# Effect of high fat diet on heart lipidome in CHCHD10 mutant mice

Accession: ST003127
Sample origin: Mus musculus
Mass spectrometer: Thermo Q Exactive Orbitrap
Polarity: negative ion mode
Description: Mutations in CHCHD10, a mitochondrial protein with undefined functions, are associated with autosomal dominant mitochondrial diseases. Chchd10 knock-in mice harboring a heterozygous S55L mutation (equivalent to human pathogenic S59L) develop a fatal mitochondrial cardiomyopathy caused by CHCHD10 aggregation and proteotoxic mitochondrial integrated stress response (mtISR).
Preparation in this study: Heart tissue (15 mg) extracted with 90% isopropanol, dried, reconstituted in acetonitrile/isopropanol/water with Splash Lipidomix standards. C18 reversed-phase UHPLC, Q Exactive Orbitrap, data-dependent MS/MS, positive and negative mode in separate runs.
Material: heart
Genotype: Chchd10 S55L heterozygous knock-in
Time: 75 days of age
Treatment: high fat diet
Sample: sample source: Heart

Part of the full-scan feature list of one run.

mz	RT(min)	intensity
880.6071	18.42	2.8e7
1321.0789	18.44	1.7e6
728.5244	18.44	1.6e6
870.5854	18.46	1.8e6
1550.1136	18.46	1.7e6
698.5132	18.48	7.5e6
766.5398	18.48	4.8e6
889.5813	18.48	4.5e6
816.5551	18.48	2.1e6
902.5915	18.48	1.6e6
801.6125	18.50	7.3e6
750.5443	18.50	5.3e6
760.5293	18.50	5.1e6
1490.0619	18.50	7.5e5
1547.1519	18.50	7.2e5
1542.0866	18.50	6.4e5
790.5397	18.52	6.0e8
1582.0845	18.52	2.0e7
858.5263	18.54	5.3e6
853.5352	18.54	9.6e5
789.9466	18.54	7.6e5
724.5293	18.56	4.5e6
788.5456	18.57	1.3e7
1576.1316	18.61	1.6e7
862.5953	18.61	2.6e6
838.5966	18.61	2.0e6
830.5925	18.63	5.5e8
775.5495	18.63	5.3e6
207.6505	18.63	1.4e6
831.5293	18.63	1.3e6
823.5638	18.63	6.8e5
207.9012	18.63	6.6e5
770.5700	18.67	4.7e6
820.5637	18.69	4.1e6
830.6753	18.69	3.2e6
847.5814	18.69	2.9e6
830.6984	18.69	1.1e6
874.5815	18.69	7.2e5
898.5798	18.71	5.2e6
892.6111	18.71	9.1e5
906.5869	18.71	7.7e5
1534.1210	18.73	1.4e6
748.5291	18.77	2.9e7
848.5860	18.77	1.3e6
726.5453	18.77	6.7e5
690.5084	18.78	9.0e5
1261.8154	18.80	1.2e6
774.5446	18.82	6.7e6
716.5241	18.84	1.3e7
1552.1320	18.84	4.3e6
906.6235	18.84	3.3e6
801.5656	18.84	1.5e6
1251.7950	18.84	9.1e5
1558.0822	18.86	1.6e6
1516.0743	18.86	6.3e5
1484.0708	18.88	9.1e5
834.5275	18.90	5.6e6
840.6118	18.90	2.2e6
829.5347	18.90	1.0e6
1557.0705	18.90	7.9e5
767.1041	18.90	7.0e5
766.5399	18.92	6.0e8
1534.0851	18.92	2.8e7
1235.8000	18.92	3.3e6
864.6121	18.92	1.8e6
777.6106	18.92	1.2e6
880.6075	18.94	3.8e7
1560.0981	18.94	3.0e6
736.5304	18.94	1.7e6
792.5543	18.96	3.1e7
1556.0626	18.96	6.4e5
1578.1469	18.98	4.2e6
856.6076	19.00	7.1e7
762.5714	19.00	1.3e6
846.5781	19.00	6.3e5
796.5836	19.01	7.1e5
788.5814	19.05	4.3e6
818.5930	19.05	4.3e6
838.5967	19.05	3.0e6
924.5958	19.05	1.4e6
873.5999	19.05	6.8e5
789.6136	19.07	3.6e6
1233.7348	19.07	3.1e6
1510.0845	19.09	2.3e6
868.6063	19.09	1.6e6
1555.1508	19.11	1.3e6
1529.1360	19.11	8.2e5
810.5273	19.13	4.3e6
742.5401	19.17	2.9e8
1486.0855	19.17	8.4e6
1280.0515	19.17	1.3e6
572.4821	19.17	1.2e6
582.5105	19.19	2.8e7
1518.0903	19.19	1.2e7
599.5008	19.19	6.5e6
800.5596	19.19	2.8e6
804.5538	19.19	1.7e6
536.5037	19.19	9.7e5
1312.0555	19.19	8.8e5
774.5446	19.21	2.6e8
764.5832	19.21	2.3e6
780.5538	19.21	1.9e6
1494.0894	19.21	1.2e6
1542.0878	19.21	1.0e6
650.4984	19.21	9.9e5
750.5444	19.22	2.8e7
1550.0952	19.22	5.3e6
790.5962	19.24	3.8e6
1526.0948	19.24	1.3e6
842.5321	19.26	3.6e6
815.6305	19.26	1.0e6
837.5389	19.26	6.8e5
840.6130	19.30	2.1e6
844.6078	19.32	3.8e6
882.6233	19.34	3.4e7
608.5263	19.34	1.5e7
625.5164	19.34	6.4e6
598.4978	19.34	1.3e6
950.6099	19.34	9.3e5
818.5701	19.36	1.3e6
906.6244	19.36	1.1e6
1568.1040	19.36	1.0e6
1159.7197	19.36	7.7e5
1536.0997	19.36	6.3e5
1209.7348	19.38	1.2e6
792.5552	19.42	1.4e8
860.5431	19.44	3.4e6
753.5591	19.44	3.1e6
1586.1153	19.44	2.3e6
1570.1166	19.44	9.8e5
1249.8155	19.45	1.3e6
1562.1146	19.45	1.2e6
768.5551	19.47	3.1e7
836.5438	19.47	9.8e5
1207.7167	19.53	1.1e6
674.5130	19.53	9.0e5
730.5400	19.53	8.6e5
1544.1045	19.53	8.2e5
780.5543	19.55	2.4e6
816.6121	19.55	7.0e5
750.5448	19.57	1.2e8
1185.7352	19.57	6.3e7
818.5326	19.57	2.4e6
1502.0954	19.57	1.7e6
962.6786	19.57	9.4e5
700.5290	19.59	8.4e6
1528.1105	19.59	8.3e5
1512.1366	19.59	8.0e5
806.5924	19.61	3.2e7
1213.7570	19.61	1.1e6
777.5637	19.63	1.5e7
1538.1530	19.63	3.7e6
772.5852	19.65	2.3e6
1564.1672	19.65	1.2e6
1594.1973	19.65	1.1e6
832.6081	19.67	3.0e8
900.5956	19.67	4.7e6
849.5971	19.67	2.7e6
822.5802	19.67	2.6e6
208.1544	19.67	7.1e5
1591.2381	19.72	1.6e6
702.5413	19.72	1.1e6
743.6043	19.72	8.2e5
803.6292	19.74	4.2e7
871.6153	19.74	1.0e6
584.5266	19.74	9.1e5
842.5905	19.74	8.9e5
855.6598	19.76	9.4e6
1582.1787	19.76	9.7e5
1235.7489	19.76	7.1e5
756.5555	19.78	1.6e6
794.5712	19.80	4.6e7
858.6232	19.80	3.8e7
1211.7512	19.80	3.6e6
753.5637	19.82	2.5e6
818.5710	19.82	2.0e6
726.5451	19.84	2.7e7
778.5762	19.84	8.7e6
862.5582	19.84	1.3e6
926.6112	19.84	1.2e6
788.5621	19.84	9.6e5
816.5774	19.84	6.7e5
829.6452	19.86	1.2e7
764.5602	19.86	9.0e5
875.6140	19.86	7.4e5
596.5264	19.88	2.4e6
613.5165	19.88	8.9e5
581.5267	19.90	3.3e7
649.5143	19.90	1.8e6
598.5168	19.92	1.2e7
571.4980	19.92	2.7e6
1263.8322	19.95	1.5e6
802.5768	19.95	1.4e6
844.5480	20.01	1.5e6
776.5607	20.03	2.6e7
729.5647	20.03	9.3e5
622.5424	20.03	6.4e5
718.5403	20.07	3.5e6
744.5560	20.11	6.4e7
812.5434	20.11	3.4e6
